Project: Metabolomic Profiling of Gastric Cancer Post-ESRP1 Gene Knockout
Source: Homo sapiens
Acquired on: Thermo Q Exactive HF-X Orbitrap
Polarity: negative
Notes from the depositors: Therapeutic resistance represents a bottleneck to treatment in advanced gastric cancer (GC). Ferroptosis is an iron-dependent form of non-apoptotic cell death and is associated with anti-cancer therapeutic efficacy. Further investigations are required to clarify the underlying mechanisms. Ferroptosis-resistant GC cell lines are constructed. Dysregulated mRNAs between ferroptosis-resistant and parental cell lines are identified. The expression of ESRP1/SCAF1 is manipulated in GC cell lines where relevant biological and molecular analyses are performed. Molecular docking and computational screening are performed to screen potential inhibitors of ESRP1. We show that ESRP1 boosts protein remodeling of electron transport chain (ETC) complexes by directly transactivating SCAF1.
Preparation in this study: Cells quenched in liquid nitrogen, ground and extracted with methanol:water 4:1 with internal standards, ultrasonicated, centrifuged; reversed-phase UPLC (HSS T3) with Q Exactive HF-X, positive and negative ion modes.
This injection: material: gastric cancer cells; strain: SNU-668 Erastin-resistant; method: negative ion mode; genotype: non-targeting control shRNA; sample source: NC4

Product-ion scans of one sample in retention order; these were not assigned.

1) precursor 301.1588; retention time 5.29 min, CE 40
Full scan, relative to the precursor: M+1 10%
(301.161 58) (218.861 22)
(184.926 17) (130.889 62)
(128.891 100) (70.054 18)
(63.962 19)

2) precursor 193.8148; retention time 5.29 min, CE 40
(193.815 4) (164.963 2)
(160.841 100) (158.846 10)
(61.987 5)

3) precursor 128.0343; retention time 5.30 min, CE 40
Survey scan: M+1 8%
(128.034 100) (80.145 26)
(69.827 17) (60.993 18)

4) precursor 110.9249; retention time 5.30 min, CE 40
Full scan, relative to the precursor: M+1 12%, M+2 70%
(110.925 100) (108.380 6)

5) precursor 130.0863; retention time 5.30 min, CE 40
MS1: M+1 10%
(130.086 100) (102.987 24)
(85.064 5)

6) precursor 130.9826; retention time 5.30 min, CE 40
(115.919 43) (102.988 100)

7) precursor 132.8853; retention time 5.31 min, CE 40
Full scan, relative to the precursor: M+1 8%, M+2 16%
(132.886 100) (111.185 2)
(99.924 3) (72.152 2)

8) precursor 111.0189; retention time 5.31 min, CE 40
(111.019 100) (80.064 15)
(68.995 16) (54.011 13)

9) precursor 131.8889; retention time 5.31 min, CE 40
(131.889 100) (115.920 9)

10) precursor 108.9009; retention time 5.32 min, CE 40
(83.030 80) (78.534 100)

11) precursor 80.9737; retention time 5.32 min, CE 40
(51.244 100)

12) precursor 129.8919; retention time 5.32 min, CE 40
(129.892 100) (102.987 34)

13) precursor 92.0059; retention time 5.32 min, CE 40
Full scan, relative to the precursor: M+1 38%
(87.258 79) (81.763 100)

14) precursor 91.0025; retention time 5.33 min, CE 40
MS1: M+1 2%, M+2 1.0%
(83.802 100)

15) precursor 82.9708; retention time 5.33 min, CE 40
(80.306 97) (76.279 80)
(74.672 83) (70.650 79)
(65.641 86) (64.970 79)
(63.573 76) (57.397 84)
(56.610 100) (54.586 91)
(53.996 86) (52.419 88)
(50.252 77)

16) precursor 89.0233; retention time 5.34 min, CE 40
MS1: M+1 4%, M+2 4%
(89.023 100) (87.007 2)
(71.013 2)

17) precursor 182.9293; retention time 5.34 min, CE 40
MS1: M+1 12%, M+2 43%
(182.929 54) (61.987 100)

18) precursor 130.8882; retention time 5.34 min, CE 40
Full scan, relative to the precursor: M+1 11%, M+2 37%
(130.888 100) (115.919 1)
(102.987 2)

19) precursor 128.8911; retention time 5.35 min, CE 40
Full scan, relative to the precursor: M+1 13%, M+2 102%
(128.891 100) (102.987 2)

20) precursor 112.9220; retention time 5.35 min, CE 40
(112.922 100) (104.276 8)
(102.987 13)

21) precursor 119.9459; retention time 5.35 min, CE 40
(103.934 6) (92.959 63)
(76.963 7) (61.987 100)

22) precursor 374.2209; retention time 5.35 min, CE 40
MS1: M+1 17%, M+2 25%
(228.154 72) (191.044 100)
(67.718 79) (54.541 78)

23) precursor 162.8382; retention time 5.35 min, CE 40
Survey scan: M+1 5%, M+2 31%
(162.838 100) (147.044 1)
(127.869 1) (125.873 1)

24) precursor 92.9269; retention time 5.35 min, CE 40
(92.927 100)

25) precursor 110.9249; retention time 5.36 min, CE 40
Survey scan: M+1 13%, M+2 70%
(110.925 100) (87.052 5)
(80.062 6)

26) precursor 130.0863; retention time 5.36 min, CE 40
(130.086 100) (102.987 40)
(88.038 8) (71.025 8)

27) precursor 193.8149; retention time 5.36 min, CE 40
(193.816 4) (164.962 2)
(160.890 2) (160.841 100)
(158.846 10) (61.987 6)

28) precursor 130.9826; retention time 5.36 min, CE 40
(103.989 25) (102.988 100)
(55.016 25)

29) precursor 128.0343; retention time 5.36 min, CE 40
(128.035 100) (117.756 14)
(109.665 15) (70.808 14)
(59.408 15)

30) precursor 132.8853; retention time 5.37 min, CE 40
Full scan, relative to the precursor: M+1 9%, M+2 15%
(132.886 100) (115.920 2)
(99.925 2) (92.024 5)
